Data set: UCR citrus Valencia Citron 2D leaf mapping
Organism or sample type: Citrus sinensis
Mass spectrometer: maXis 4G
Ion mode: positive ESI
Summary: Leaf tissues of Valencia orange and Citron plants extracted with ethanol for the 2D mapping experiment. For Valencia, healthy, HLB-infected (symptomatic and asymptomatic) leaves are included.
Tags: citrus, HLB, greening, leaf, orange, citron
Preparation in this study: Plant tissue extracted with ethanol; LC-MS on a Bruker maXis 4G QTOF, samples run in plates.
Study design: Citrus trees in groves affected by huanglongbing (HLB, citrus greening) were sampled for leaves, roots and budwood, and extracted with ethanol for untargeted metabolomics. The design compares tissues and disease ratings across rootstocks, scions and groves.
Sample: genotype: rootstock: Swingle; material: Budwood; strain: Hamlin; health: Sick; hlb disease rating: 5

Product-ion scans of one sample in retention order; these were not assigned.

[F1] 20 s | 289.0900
strong (>30%): 289.0884
medium (5-30%): 127.0374 185.0417 203.0515
weak (<5%): 85.0262 99.0414 109.0313 144.1575 151.0349 172.9993 175.0419 186.0758 187.0407 187.0766 204.0236 204.0696 219.0224 229.0852 242.0606 251.0713 263.0721 268.0822

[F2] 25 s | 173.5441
strong (>30%): 171.0414
medium (5-30%): 128.0232 162.0348
weak (<5%): 84.9587 97.0033 115.0057 116.0284 119.0201 127.0382 130.0373 132.9595 133.0337 137.0289 140.0051 147.0409 148.0305 150.0120 153.0259 165.1106 170.0361

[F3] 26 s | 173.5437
strong (>30%): 171.0413
medium (5-30%): 126.9705 157.0430 162.0365
weak (<5%): 81.0327 85.0654 88.0120 90.9478 116.9834 119.0181 130.0417 133.0161 143.0002 145.0259 148.0318 158.9942 161.0048 161.0334 163.9697 170.9939 171.0876 172.0396

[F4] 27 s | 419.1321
strong (>30%): 85.0266 145.0498 203.0206 286.0771 305.0532 365.0762 409.1013
medium (5-30%): 99.0435 127.0380 146.0541 185.0095 221.0309 234.9957 245.0283 263.0422 286.0429 288.1093 321.0232 323.0700 341.0732 409.0727 410.1084

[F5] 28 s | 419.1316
strong (>30%): 145.0479 203.0243 286.0819 409.1014
medium (5-30%): 85.0276 97.0281 127.0382 146.0537 161.0124 182.0776 185.0127 221.0346 234.0599 245.0310 263.0453 275.0151 289.0860 305.0422 323.0668 371.0482 410.1065 411.0912

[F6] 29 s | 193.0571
strong (>30%): 171.0412
medium (5-30%): 85.0275 115.0015 119.0182 128.0233 129.0251 130.0317 130.9666 131.0336 132.1055 137.0247 141.0216 145.0514 153.0296 161.0348 162.0380 162.1731 164.9895 168.0407 178.0592 183.0449 193.0599

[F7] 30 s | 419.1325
strong (>30%): 145.0477 286.0827 409.1013
medium (5-30%): 85.0277 91.0391 97.0274 98.0331 127.0385 143.0033 152.1112 158.9967 177.0068 185.0138 203.0208 221.0323 234.0561 263.0440 275.0198 321.0287 323.0713 341.0774 410.0959

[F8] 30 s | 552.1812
strong (>30%): 289.0892
medium (5-30%): 127.0372 145.0486 163.0601 203.0519 267.1100 284.1327 286.0811 290.0924 409.0992 419.1285
weak (<5%): 85.0269 97.0269 185.0108 185.0412 203.0215 263.0422 285.1361 287.1126 323.0667 341.0695

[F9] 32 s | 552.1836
strong (>30%): 289.0888
medium (5-30%): 127.0378 145.0497 163.0583 203.0515 267.1076 284.1360 286.0815 290.0925
weak (<5%): 85.0275 203.0229 287.1061 365.0781 409.1004

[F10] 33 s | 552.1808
strong (>30%): 289.0891
medium (5-30%): 127.0371 145.0489 203.0522 267.1080 284.1347 286.0821 290.0956 409.1025
weak (<5%): 85.0283 163.0593 185.0101 185.0412 203.0265 287.1091 419.1286

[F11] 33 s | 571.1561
strong (>30%): 203.0264 305.0584 571.1564
medium (5-30%): 85.0297 124.9931 143.0050 145.0473 185.0093 215.0187 221.0320 233.0422 245.0305 263.0424 305.1211 323.0639 341.0722 345.2366 365.0782 366.0860 395.0968 409.0991 438.1048

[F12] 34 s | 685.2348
strong (>30%): 145.0498 286.0800 409.1003 419.1319 571.1564
medium (5-30%): 85.0271 127.0403 185.0122 203.0221 234.0603 243.0567 291.0627 305.0407 323.0716 367.1050 410.1046 411.0991 419.4578 420.1399 425.0923 455.0179 572.1534

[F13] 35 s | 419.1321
strong (>30%): 85.0278 127.0377 145.0488 203.0235 221.0345 263.0435 286.0820 409.1008
medium (5-30%): 97.0285 143.0000 177.0091 179.0229 185.0128 234.0558 243.0640 245.0313 264.0515 286.0460 321.0253 323.0622 341.0765 410.1082

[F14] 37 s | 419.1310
strong (>30%): 85.0275 145.0500 203.0202 286.0799 409.0985
medium (5-30%): 81.0328 97.0255 115.0398 124.9884 127.0385 163.0603 170.9948 185.0143 221.0317 234.0469 263.0503 275.0200 305.0547 323.0640 341.0812 365.0739 410.1120

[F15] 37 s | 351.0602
strong (>30%): 221.0313 263.0416 351.0584
medium (5-30%): 93.0686 106.0474 124.9909 143.0014 148.0758 160.0750 161.0155 185.0123 195.0164 203.0176 240.0536 245.0307 257.1928 305.0543 312.0469 322.1368 323.0700 341.0674 342.0858

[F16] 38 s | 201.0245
strong (>30%): 162.0376 171.0410
medium (5-30%): 85.0594 95.0059 98.0407 119.0845 130.9742 132.9734 137.0272 146.0298 148.0352 156.0627 157.0841 158.9617 169.0290 170.1165 171.9906 176.9794 181.9826 192.0431 194.9842 201.0269

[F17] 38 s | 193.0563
strong (>30%): 171.0414
medium (5-30%): 127.0432 127.0582 133.0196 134.9943 135.0445 136.9562 148.0396 151.9504 153.0649 161.0143 162.0350 170.0429 171.9750 172.0392 176.9774 178.0571 181.9713 185.0583 191.0189
weak (<5%): 164.1914 183.0487

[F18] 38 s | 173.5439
strong (>30%): 171.0421
medium (5-30%): 92.9491 98.9756 112.9858 124.0342 150.0145 162.0347 169.0771
weak (<5%): 97.0229 116.9843 118.9711 120.0269 125.9870 130.0062 133.9796 148.0378 153.0286 155.0305 159.0027 162.0095 162.0572 168.0226

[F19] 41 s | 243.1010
strong (>30%): 189.0512 243.1040
medium (5-30%): 128.0612 131.0511 138.0932 144.0862 147.0423 159.0446 172.0459 173.0625 173.0950 175.0419 180.0560 187.0395 200.0382 201.0570 201.0885 203.0612 212.0442 213.0546 213.0885 214.8965

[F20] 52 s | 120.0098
strong (>30%): 96.9949 120.0103
medium (5-30%): 98.9913

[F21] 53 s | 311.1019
strong (>30%): 251.0704 309.1269
medium (5-30%): 83.0232 84.9544 85.0154 97.0312 146.0523 151.0787 174.9479 179.0439 213.0353 217.0749 231.0421 246.9113 250.0770 257.0646 266.0648 269.9160 276.9058 280.0716 282.9868 294.9190

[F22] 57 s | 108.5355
strong (>30%): 98.5117
medium (5-30%): 87.0057 96.0071 106.5134

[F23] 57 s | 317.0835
strong (>30%): 149.0594 317.0866
medium (5-30%): 137.0224 150.0576 153.0560 155.0329 163.0390 170.1125 191.0379 195.0614 202.8801 217.1104 233.0264 266.9126 268.9205 273.0927 274.9166 280.9135 289.8747 290.9662 298.8890 305.0970

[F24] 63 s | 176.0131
strong (>30%): 84.9585 145.1025 147.0018 148.0514 156.9639 158.0055 161.0351 162.0204 162.0530 176.0113
medium (5-30%): 150.0023 172.9709

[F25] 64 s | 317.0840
strong (>30%): 317.0837
medium (5-30%): 149.0582 155.0326 195.0630 315.1066
weak (<5%): 90.9741 93.0346 150.0644 153.0301 167.8569 172.1372 188.9978 192.0287 220.0490 232.0652 240.0554 241.0024 266.0469 266.0632 271.0445 273.0639 306.0205

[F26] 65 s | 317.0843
strong (>30%): 317.0846
medium (5-30%): 149.0603 273.0905 315.1037
weak (<5%): 105.0316 122.0265 131.8584 150.0623 153.0526 155.0495 156.0659 156.1461 184.9865 195.0607 231.0855 259.0981 287.0052 290.9215 292.9081 293.9774 294.0829 307.9029

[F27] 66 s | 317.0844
strong (>30%): 317.0829
medium (5-30%): 105.0319 149.0587 195.0643
weak (<5%): 101.0231 106.0344 125.0570 129.0125 139.0402 153.0395 153.0550 155.0332 175.0424 188.0157 196.0639 234.1585 259.0929 273.0949 281.0606 291.1060 295.0608 297.0565

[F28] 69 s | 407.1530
strong (>30%): 407.1521
medium (5-30%): 105.0334 143.0097 197.0105 226.9896 230.1159 235.9598 245.0468 255.0987 265.0330 278.9918 293.0884 300.9847 340.9928 350.0650 405.1406 405.1739
weak (<5%): 181.0815 237.0130 292.8910 293.0540 306.9735

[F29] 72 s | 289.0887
strong (>30%): 229.0874 275.0754 289.0877
medium (5-30%): 98.9728 103.0385 127.0303 161.0337 175.0338 189.0047 203.0582 216.9041 225.0693 226.0194 243.0489 245.0503 250.0269 251.0690 258.0658 258.1590 259.9615 264.9158 266.0653

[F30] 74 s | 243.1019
strong (>30%): 189.0534 243.1020
medium (5-30%): 85.0275 99.0433 110.0123 115.0518 131.0460 145.0643 145.9542 146.9976 147.1079 157.0660 159.0416 177.9844 182.0325 183.0405 186.1054 211.0757 213.0517 214.0716 223.0249 228.0565

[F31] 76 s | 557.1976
strong (>30%): 188.0705 205.0970
medium (5-30%): 118.0656 144.0801 146.0598 189.0724 206.0992
weak (<5%): 132.0816 159.0933 555.1364

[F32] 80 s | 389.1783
strong (>30%): 389.1768
medium (5-30%): 177.0526 279.0783 365.0749 387.0922 387.1653
weak (<5%): 145.0290 163.0387 176.9802 179.0462 216.0283 226.1071 229.0828 237.0267 261.0727 297.0815 298.0955 300.3192 305.0948 308.0875 321.0865 371.1646

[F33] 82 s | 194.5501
strong (>30%): 98.9764 158.9972 171.0208 192.0445
medium (5-30%): 116.9759 128.0204 133.0384 139.9948 152.0340 152.9647 153.0086 160.9807 161.0280 170.0411 172.8430 176.7960 177.0024 181.0009 182.0472 183.0433 184.9733 191.0219

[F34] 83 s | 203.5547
strong (>30%): 143.0026 147.1259 158.0602 160.0137 161.0245 171.0291 172.0270 173.0524 174.9677 176.0612 176.9952 179.8086 184.9675 186.0549 188.0706 192.9846 202.0476
medium (5-30%): 88.9281 123.1173 131.0031 162.0400 192.0455

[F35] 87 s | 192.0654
strong (>30%): 177.0436 192.0621
medium (5-30%): 74.9558 97.0275 98.9792 143.0744 145.0983 146.9590 146.9986 152.9977 159.0313 163.0596 167.9802 171.0128 178.0475 184.0360 185.0668

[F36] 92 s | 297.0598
strong (>30%): 105.0337
medium (5-30%): 85.0299 104.0530 106.0369 122.0150 129.0170 131.0748 145.0486 163.0413 173.1299 175.0278 175.0946 177.0569 219.0088 246.0820 264.0596 281.1325 282.2703 288.0682
weak (<5%): 169.0437 261.0587 279.0716

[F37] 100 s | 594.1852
strong (>30%): 207.0642 369.1167
medium (5-30%): 175.0379 208.0687 370.1213 594.1849
weak (<5%): 147.0430 351.1075

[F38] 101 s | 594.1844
strong (>30%): 207.0650
medium (5-30%): 147.0456 175.0394 177.0537 208.0708 337.1062 351.1066 369.1159 370.1225 594.1777
weak (<5%): 109.0316 158.0881 179.0703 234.0534 243.9421 325.1622 327.1226 339.2807 387.1292 439.1178 547.1823 592.2360

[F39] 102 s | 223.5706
strong (>30%): 169.0457 178.0514 203.0599 212.0635 221.0646
medium (5-30%): 83.0499 105.0343 109.0262 148.0385 158.9959 160.0368 161.0123 182.0491 184.9661 189.0057 189.0582 198.0635 201.0021 203.0169 204.0868 207.1464 213.0576

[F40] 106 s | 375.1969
strong (>30%): 375.1949
medium (5-30%): 108.0886 109.0997 125.0602 134.9415 137.0657 149.0922 151.0776 177.0416 188.0717 196.0723 215.1330 219.0180 229.0793 241.0344 252.1096 264.0626 285.1207 336.8741 372.8897 373.1915
weak (<5%): 240.7783

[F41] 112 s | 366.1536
strong (>30%): 160.0963 207.0616 366.1552
medium (5-30%): 102.0533 145.1004 147.0404 163.0587 170.1284 175.0424 183.9827 192.0114 194.0302 229.0895 242.0116 256.9631 263.1328 271.0492 297.0369 320.1487 324.2891 344.0851 364.2673

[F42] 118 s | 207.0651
strong (>30%): 119.0451 120.0800 175.0354
medium (5-30%): 106.9899 118.0624 121.0837 125.9861 130.0343 131.0531 136.0490 143.9981 147.0345 147.9195 156.9721 174.9597 179.0859 183.9912 184.0553 186.0394 188.0686 189.0767 202.9700

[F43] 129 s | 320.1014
strong (>30%): 249.1106 320.1052
medium (5-30%): 143.0869 157.0205 158.9962 167.0693 171.0464 174.9685 177.0267 177.0570 187.0754 189.0108 191.0722 197.0596 207.1057 219.1014 222.0314 251.0332 259.1035 281.0805 299.0830 303.1464

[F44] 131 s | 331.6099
strong (>30%): 320.1035 329.1025
medium (5-30%): 98.9607 98.9733 149.0595 158.9955 159.0822 167.0701 177.0072 177.0423 187.0730 224.0182 231.1034 239.0756 249.1139 260.0846 311.0967 320.0563 324.7746 330.1076
weak (<5%): 199.0381 321.1246

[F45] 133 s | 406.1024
strong (>30%): 406.0988
medium (5-30%): 85.0298 97.0296 105.0190 147.0646 219.0256 220.0626 231.0211 244.0340 245.0802 270.0370 275.0531 323.0703 327.0113 334.0863 359.0494 361.1336 361.3757 394.1736 396.0892 404.1237 404.1538

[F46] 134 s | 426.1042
strong (>30%): 178.0484 426.1053
medium (5-30%): 109.0261 126.9702 145.0493 159.0246 162.0517 167.0720 179.0550 183.0672 229.0834 279.0697 289.1156 295.0549 295.1030 300.0862 341.1101 347.0807 364.0680 405.0981 406.0918 423.0944

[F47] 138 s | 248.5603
strong (>30%): 151.0380 237.0519 246.0582
medium (5-30%): 124.9926 143.0011 152.0453 161.0069 177.0066 179.0226 203.0230 207.0945 221.0353
weak (<5%): 119.0883 139.0350 158.9998 185.0111 212.1228 228.1069 235.9460 236.0840 239.1653 245.0305

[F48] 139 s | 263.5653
strong (>30%): 181.0483 203.0202 252.0569 261.0632
medium (5-30%): 142.9998 161.0093 177.0446 179.0196 182.0530 185.0145 221.0320 242.0706
weak (<5%): 124.9919 125.9934 131.0479 171.0643 177.0076 183.0544 184.0289 215.0955 245.0365 245.1324

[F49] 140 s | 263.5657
strong (>30%): 181.0483 203.0238 221.0346 252.0595 261.0607
medium (5-30%): 77.0375 101.0607 143.0007 158.9962 161.0115 179.0213 182.0511 185.0088 187.0086 187.0946 205.0321 206.0901 224.1035 229.0759 242.0603 245.1378 252.7213

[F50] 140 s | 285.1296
strong (>30%): 285.1300
medium (5-30%): 143.0044 177.0073 179.0213 181.0496 221.0272 252.0540 261.0612
weak (<5%): 161.0083 162.0125 162.0362 182.0507 194.9670 196.0585 202.0311 203.0226 209.0758 224.0549 227.9597 236.0998 262.0688 265.0979

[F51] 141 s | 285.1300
strong (>30%): 285.1297
medium (5-30%): 95.0836 116.9861 171.0697 181.0506 182.0902 185.0114 186.1346 192.9795 193.0596 206.1194 221.0372 229.0369 235.9639 236.9896 242.0383 250.0517 252.0728 263.8981 271.0997 277.1312 283.1318

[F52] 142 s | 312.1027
strong (>30%): 149.0589 167.0695 177.0119 240.0836 312.1060
medium (5-30%): 98.9727 116.9846 123.0451 151.0422 152.0406 177.0549 180.0508 189.0877 197.0210 231.0770 245.0273 249.0824 288.1403 295.0930 300.0794 303.0923 310.1317

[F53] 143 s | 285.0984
strong (>30%): 233.0733 242.0828 285.0986
medium (5-30%): 85.1019 93.0686 135.0824 158.9994 161.0156 166.0185 173.1318 175.0342 182.9971 189.0025 201.0079 201.1246 203.0167 219.0190 221.0704 242.0467 247.1289 251.0853 264.0800

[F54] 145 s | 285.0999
strong (>30%): 97.0613 129.0763 145.0562 159.0625 163.0412 175.0431 201.0054 201.0526 206.0674 207.0663 212.0744 227.0731 229.0932 233.0765 242.0786 249.0764 251.0780 264.0778 267.1170 269.9155 279.0449 285.1013

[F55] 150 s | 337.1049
strong (>30%): 337.1024
medium (5-30%): 110.9793 175.0408 219.0132 229.0147 265.1082 293.0792 294.9236 312.9351 314.9330 315.0831
weak (<5%): 85.0275 162.0321 162.0561 177.0551 216.0800 229.0719 232.0251 276.9240 306.1168 308.9099 333.1040

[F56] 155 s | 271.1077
strong (>30%): 237.0889 260.0992 269.1065
medium (5-30%): 100.0749 107.0473 160.0616 164.0711 178.0723 196.0566 201.0521 224.0847 227.0590 228.0792 229.0890 243.0852 246.0964 250.8124 251.0974 255.0879 259.8236 260.3284 271.1083

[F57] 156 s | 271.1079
strong (>30%): 269.1063
medium (5-30%): 107.0488 147.0450 153.1056 158.0626 169.0614 178.0653 185.0402 216.0643 217.0859 220.0250 232.0750 237.0891 243.0596 247.0646 247.0981 249.0570 252.1039 259.8679 260.0974 269.0435 271.1060

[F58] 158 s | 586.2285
strong (>30%): 380.1689 586.2269
medium (5-30%): 175.0389 207.0648 218.1166 381.1716
weak (<5%): 147.0443 174.0916 200.1055 208.0661 219.1192 336.1443 382.1762

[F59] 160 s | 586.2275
strong (>30%): 380.1686 586.2272
medium (5-30%): 175.0391 207.0652 218.1189 381.1718
weak (<5%): 119.0488 147.0456 172.0772 174.0919 179.0761 200.1066 201.1079 208.0656 219.1182 228.1003 362.1593 369.1165 382.1755 583.2040 584.1939 584.2454

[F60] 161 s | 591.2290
strong (>30%): 207.0644
medium (5-30%): 175.0376 208.0673 369.1155
weak (<5%): 119.0490 147.0446 351.1062 370.1197
